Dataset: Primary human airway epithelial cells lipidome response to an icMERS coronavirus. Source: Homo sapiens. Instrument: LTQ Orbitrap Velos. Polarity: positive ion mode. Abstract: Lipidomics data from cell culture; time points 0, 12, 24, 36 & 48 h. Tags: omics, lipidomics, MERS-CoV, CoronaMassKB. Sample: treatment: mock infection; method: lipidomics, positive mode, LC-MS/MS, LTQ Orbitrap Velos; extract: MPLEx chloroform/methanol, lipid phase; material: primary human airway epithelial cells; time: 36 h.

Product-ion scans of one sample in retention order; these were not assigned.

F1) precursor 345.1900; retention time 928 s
251.1205 <9999>
327.1451 <4450>
233.0907 <1330>
267.0984 <1017>
209.0486 <992>
249.0689 <589>
223.0658 <497>
345.1873 <357>
221.0574 <345>
105.0328 <242>

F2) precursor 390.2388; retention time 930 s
306.2322 <9999>
307.1858 <2143>
362.3274 <511>
223.1133 <330>
372.3013 <205>

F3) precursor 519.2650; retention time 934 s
419.2310 <9999>
136.0526 <4643>
483.3431 <3874>
456.3193 <1840>
383.2545 <1566>
279.0999 <1149>
184.1702 <1130>
100.0758 <915>
351.1368 <888>
379.1991 <854>

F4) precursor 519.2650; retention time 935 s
483.4389 <9999>
501.4058 <2998>
419.2952 <2185>
502.4007 <1401>
383.3087 <1069>
351.1930 <622>
279.1995 <618>
459.1790 <529>
456.3835 <512>
399.3170 <492>

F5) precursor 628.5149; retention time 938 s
516.4301 <9999>
489.4156 <1492>
526.3508 <446>
515.4526 <443>
474.4232 <436>
140.0790 <299>
610.4584 <287>
544.4240 <270>
611.4060 <257>
377.2786 <242>

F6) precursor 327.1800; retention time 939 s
207.0646 <9999>
309.1609 <9521>
205.0723 <5073>
249.1136 <4641>
105.0360 <4050>
223.0750 <2392>
231.0710 <2180>
327.1821 <1817>
221.0918 <1356>
250.9601 <986>

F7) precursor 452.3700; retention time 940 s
434.3054 <9999>
435.3007 <5813>
417.4054 <3388>
394.3430 <1190>
392.3987 <968>
393.3199 <804>
332.2206 <785>
399.4186 <673>
420.2760 <622>
410.3300 <584>

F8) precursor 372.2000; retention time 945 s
340.1664 <9999>
354.2252 <1954>
355.1528 <1861>
269.2440 <1775>
237.0981 <1268>
313.2692 <775>
268.2222 <669>
312.2629 <412>
220.0643 <363>
238.1142 <347>

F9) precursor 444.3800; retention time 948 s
324.1533 <9999>
426.2269 <6900>
427.3143 <4949>
323.1748 <4304>
322.1877 <1234>
325.3535 <1120>
338.2219 <1025>
399.3709 <833>
386.2789 <824>
409.2717 <800>

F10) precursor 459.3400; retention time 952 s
403.2525 <9999>
441.3199 <8302>
339.1468 <3803>
321.1658 <2480>
442.2887 <2199>
450.3535 <1396>
423.3668 <1117>
399.2598 <830>
337.2766 <704>
413.2273 <675>

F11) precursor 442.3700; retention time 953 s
323.2363 <9999>
425.3723 <8978>
424.3983 <8265>
322.2851 <2050>
382.3445 <1831>
379.4300 <1660>
407.3141 <1458>
397.2968 <1429>
384.4199 <1248>
406.4623 <1087>

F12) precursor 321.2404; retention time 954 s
303.2250 <9999>
243.1464 <4263>
217.0963 <2721>
263.2784 <1480>
275.3010 <1201>
293.2881 <1163>
209.1670 <799>
199.2154 <721>
285.2937 <716>
265.1805 <699>
